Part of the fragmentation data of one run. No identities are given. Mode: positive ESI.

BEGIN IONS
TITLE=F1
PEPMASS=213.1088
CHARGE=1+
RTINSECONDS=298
139.075 1
149.132 2
153.054 1
153.090 2
167.106 1
181.085 1
185.096 2
195.100 2
195.138 1
213.109 100
END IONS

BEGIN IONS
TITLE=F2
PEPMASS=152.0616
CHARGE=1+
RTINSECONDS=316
103.054 1
104.057 1
127.054 1
128.057 1
145.064 2
146.068 2
152.062 100
END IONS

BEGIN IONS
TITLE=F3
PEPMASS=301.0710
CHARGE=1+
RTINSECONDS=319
260.045 5
278.055 100
296.066 31
301.071 8
END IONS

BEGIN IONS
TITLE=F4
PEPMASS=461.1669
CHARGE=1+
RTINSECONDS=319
189.006 16
203.019 9
259.046 41
271.060 46
277.057 100
277.097 7
295.068 80
300.072 10
443.159 19
461.171 37
END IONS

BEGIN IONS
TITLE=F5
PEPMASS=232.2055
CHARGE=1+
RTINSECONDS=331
190.122 1
196.031 1
212.025 1
214.091 1
220.030 1
232.205 100
END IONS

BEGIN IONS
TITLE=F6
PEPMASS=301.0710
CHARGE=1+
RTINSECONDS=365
264.040 48
278.056 100
282.050 11
296.066 4
301.070 7
END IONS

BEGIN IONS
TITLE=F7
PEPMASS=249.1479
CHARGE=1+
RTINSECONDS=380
165.065 3
189.091 4
189.127 7
191.106 4
203.106 4
203.142 5
207.137 3
231.102 5
231.137 12
249.146 100
END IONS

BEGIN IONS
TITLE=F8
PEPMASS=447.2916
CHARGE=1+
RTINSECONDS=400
446.280 16
447.196 3
447.291 100
END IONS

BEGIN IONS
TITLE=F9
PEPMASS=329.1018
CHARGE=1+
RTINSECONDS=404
232.050 4
288.077 14
289.073 10
306.086 100
307.088 10
324.097 64
325.099 7
329.104 12
END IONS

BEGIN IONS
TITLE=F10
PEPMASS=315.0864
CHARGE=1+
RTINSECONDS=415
274.059 6
278.055 59
292.071 100
296.065 17
301.071 5
315.085 9
END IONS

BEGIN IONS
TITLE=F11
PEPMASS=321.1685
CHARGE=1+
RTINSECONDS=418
69.070 5
87.080 3
127.123 4
149.023 50
167.034 3
199.075 3
217.085 3
235.096 33
303.194 3
321.166 100
END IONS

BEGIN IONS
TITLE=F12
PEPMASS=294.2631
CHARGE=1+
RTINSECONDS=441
96.044 100
232.890 10
252.104 5
268.106 6
276.107 6
276.136 5
276.166 9
276.198 7
279.065 6
288.881 8
END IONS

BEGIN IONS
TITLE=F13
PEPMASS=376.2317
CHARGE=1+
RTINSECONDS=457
97.025 16
113.059 11
139.072 22
155.067 59
172.070 29
197.114 24
213.109 100
222.017 19
271.150 11
358.202 13
END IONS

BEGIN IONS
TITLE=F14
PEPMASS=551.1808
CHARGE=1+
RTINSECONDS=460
111.079 28
200.236 60
201.239 42
223.094 28
287.084 100
310.195 28
325.127 28
335.358 29
339.033 33
363.174 36
END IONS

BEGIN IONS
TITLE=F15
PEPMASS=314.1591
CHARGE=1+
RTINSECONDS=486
74.096 40
135.079 39
164.996 31
180.114 86
219.137 79
241.198 100
254.160 56
296.130 30
296.164 74
296.235 41
END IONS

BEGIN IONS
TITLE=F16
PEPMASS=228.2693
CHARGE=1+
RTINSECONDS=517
71.085 1
95.085 1
109.101 1
175.147 2
193.158 1
210.184 2
228.268 100
END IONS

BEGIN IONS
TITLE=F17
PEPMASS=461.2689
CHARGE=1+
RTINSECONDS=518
376.167 18
377.175 100
378.178 25
461.267 68
END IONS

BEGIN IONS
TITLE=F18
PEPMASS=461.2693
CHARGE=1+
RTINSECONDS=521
332.118 4
346.133 7
376.167 19
377.174 100
END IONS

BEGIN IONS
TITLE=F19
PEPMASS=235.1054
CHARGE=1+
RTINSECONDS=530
111.053 20
151.039 51
152.042 3
235.105 100
END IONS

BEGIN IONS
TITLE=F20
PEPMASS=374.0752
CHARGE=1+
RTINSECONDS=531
190.003 9
232.050 11
248.044 21
326.164 8
336.149 8
338.164 32
352.143 35
354.158 100
356.174 18
372.170 28
END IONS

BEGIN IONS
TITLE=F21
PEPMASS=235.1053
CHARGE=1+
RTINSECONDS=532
111.053 17
151.039 47
235.105 100
END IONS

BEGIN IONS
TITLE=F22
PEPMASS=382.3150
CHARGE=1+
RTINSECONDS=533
58.032 57
67.885 62
91.948 76
172.786 62
173.978 64
352.377 62
359.998 100
END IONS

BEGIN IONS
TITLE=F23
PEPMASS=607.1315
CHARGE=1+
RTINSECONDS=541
79.062 1
229.108 1
229.140 1
607.131 100
END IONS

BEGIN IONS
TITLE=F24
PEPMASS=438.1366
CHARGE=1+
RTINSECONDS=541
233.076 5
270.280 8
274.111 7
275.120 5
392.104 7
397.109 10
410.115 55
415.121 100
433.132 96
438.138 31
END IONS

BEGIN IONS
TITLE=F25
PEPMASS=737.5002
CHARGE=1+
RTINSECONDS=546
737.500 100
END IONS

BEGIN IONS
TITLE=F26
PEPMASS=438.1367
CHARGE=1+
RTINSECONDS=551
101.059 20
185.114 6
205.041 8
275.120 9
354.067 6
392.104 13
410.115 100
415.121 22
433.132 23
438.140 11
END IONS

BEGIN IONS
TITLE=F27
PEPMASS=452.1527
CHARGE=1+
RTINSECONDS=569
75.009 8
140.976 9
298.115 8
307.363 8
352.756 11
393.901 8
411.126 9
424.131 60
429.137 86
447.148 100
END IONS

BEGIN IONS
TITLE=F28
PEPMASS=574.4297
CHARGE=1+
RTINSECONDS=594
77.107 86
174.784 99
198.236 85
282.991 86
285.985 100
349.252 88
391.353 93
417.879 86
504.041 92
534.126 85
END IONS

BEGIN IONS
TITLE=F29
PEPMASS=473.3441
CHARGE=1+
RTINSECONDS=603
472.328 2
473.285 17
473.343 100
END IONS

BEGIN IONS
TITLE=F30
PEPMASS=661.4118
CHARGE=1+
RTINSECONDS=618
95.049 10
95.085 13
107.085 14
109.101 10
123.116 10
165.090 9
193.121 10
217.159 7
589.352 16
661.417 100
END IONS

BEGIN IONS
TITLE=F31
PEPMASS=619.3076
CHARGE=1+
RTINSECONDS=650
493.594 1
499.357 4
539.341 1
619.307 100
END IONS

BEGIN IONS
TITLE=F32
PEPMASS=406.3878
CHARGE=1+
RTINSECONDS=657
64.910 58
66.011 54
71.086 72
85.101 100
107.086 57
108.892 55
109.101 96
193.158 56
221.092 54
388.262 90
END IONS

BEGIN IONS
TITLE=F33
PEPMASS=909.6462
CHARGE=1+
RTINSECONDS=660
206.482 10
405.379 5
909.648 100
END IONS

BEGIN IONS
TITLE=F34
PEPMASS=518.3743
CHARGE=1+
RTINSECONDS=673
361.192 100
417.254 81
473.317 26
518.374 13
END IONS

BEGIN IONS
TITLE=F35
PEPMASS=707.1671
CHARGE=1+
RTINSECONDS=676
153.079 2
170.790 3
183.085 3
273.943 3
347.263 2
356.111 2
533.231 2
580.249 3
686.913 2
707.166 100
END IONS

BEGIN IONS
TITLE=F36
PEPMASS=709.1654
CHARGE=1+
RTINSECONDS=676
101.950 18
104.027 17
127.030 17
314.925 18
358.721 16
598.468 17
610.071 17
622.502 18
638.330 16
709.161 100
END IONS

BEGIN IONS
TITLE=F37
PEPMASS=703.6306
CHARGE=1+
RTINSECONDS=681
70.041 4
107.086 4
109.101 3
134.102 3
148.064 3
177.111 3
214.157 3
300.087 3
360.220 3
703.621 100
END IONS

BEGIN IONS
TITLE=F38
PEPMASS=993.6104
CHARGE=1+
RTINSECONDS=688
201.111 3
313.236 10
481.276 16
482.276 3
535.323 12
536.319 3
681.376 9
682.376 4
735.417 5
993.608 100
END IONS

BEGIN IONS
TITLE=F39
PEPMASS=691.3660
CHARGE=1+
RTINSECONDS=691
378.736 1
405.469 1
414.986 1
428.705 1
433.054 1
493.745 1
571.415 3
641.875 1
685.772 1
691.364 100
END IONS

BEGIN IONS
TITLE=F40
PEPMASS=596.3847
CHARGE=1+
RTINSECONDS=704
58.953 5
67.034 4
203.983 4
263.821 5
313.275 17
348.877 4
383.140 19
439.202 100
495.263 40
528.211 5
END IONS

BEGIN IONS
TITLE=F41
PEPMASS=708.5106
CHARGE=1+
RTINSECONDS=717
167.887 4
227.200 17
283.261 9
439.202 8
495.264 100
551.327 89
607.390 29
END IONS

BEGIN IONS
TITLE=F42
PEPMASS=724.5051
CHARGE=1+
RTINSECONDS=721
493.247 15
495.263 15
511.255 5
549.310 93
551.326 14
605.373 100
661.435 44
END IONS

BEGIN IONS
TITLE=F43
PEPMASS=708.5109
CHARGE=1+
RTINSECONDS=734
439.202 8
495.264 100
551.327 92
607.388 35
663.446 6
END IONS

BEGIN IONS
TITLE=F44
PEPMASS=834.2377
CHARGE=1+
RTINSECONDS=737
167.055 47
225.042 33
239.094 83
299.060 100
300.060 39
301.058 41
355.068 68
356.069 41
357.067 53
359.027 45
END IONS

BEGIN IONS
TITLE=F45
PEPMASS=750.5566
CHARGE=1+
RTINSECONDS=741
71.086 5
74.097 21
123.117 5
133.993 5
290.750 5
327.077 27
341.926 5
453.218 76
579.358 100
705.498 69
END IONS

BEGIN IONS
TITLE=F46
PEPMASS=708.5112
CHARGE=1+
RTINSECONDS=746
151.024 4
439.203 11
495.265 97
551.327 100
607.389 33
663.440 5
END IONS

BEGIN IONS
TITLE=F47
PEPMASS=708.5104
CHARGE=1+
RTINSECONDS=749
197.831 4
439.201 11
495.265 100
551.326 94
568.328 4
607.388 37
END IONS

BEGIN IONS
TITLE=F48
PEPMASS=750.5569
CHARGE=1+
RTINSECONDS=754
71.086 8
74.097 5
85.101 9
327.077 25
453.217 72
579.357 100
705.498 78
END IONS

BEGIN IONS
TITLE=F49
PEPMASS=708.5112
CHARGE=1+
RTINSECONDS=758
439.201 12
484.388 5
495.264 100
551.327 99
607.390 37
663.443 6
END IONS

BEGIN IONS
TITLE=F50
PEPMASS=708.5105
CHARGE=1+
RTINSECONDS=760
439.203 6
495.264 100
551.326 94
607.387 31
663.448 6
END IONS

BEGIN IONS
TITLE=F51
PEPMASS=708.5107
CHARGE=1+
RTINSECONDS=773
439.203 7
495.265 100
551.327 91
607.389 39
663.444 7
END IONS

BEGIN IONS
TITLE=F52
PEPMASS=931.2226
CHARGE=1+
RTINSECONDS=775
83.047 6
352.292 5
363.295 6
545.005 5
690.862 6
857.998 6
871.418 6
913.952 6
920.615 6
931.221 100
END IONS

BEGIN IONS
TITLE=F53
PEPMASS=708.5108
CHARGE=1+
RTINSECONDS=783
439.203 9
495.265 92
551.328 100
607.390 36
663.446 5
END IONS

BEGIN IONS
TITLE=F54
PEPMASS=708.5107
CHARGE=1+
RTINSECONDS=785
439.199 6
495.265 100
551.327 93
607.389 36
663.444 6
END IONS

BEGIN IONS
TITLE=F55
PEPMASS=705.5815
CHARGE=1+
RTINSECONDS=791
85.101 9
100.135 5
250.750 5
327.077 42
328.319 5
453.218 64
540.681 5
579.356 30
657.166 5
705.586 100
END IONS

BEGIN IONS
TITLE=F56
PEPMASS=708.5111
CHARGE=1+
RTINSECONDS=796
439.203 8
495.265 100
551.327 98
607.389 35
663.451 6
END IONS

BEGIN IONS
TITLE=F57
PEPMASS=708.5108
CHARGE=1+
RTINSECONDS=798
439.202 8
495.264 91
551.327 100
607.390 39
END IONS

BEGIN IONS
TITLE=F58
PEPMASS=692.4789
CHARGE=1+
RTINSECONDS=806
101.007 5
104.907 5
158.799 5
309.276 11
423.170 8
467.571 4
479.234 93
497.377 4
535.296 100
591.361 24
END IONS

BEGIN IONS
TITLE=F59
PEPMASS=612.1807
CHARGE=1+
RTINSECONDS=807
91.057 41
167.055 32
239.094 56
241.091 26
299.061 36
301.059 35
355.069 59
356.069 35
357.067 100
375.077 22
END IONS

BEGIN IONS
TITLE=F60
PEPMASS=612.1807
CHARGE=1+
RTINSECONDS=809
91.057 34
167.055 34
239.094 54
240.096 22
241.091 22
299.061 43
301.058 31
355.069 62
356.069 30
357.067 100
END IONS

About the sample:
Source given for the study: environmental samples
MS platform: LTQ Orbitrap Elite
Sample: latitude and longitude as deposited: 32.58 N, 117.13 W; method: LC-MS/MS positive mode, LTQ Orbitrap Elite; setting: coastal air; site: Imperial Beach; material: aerosol
Project: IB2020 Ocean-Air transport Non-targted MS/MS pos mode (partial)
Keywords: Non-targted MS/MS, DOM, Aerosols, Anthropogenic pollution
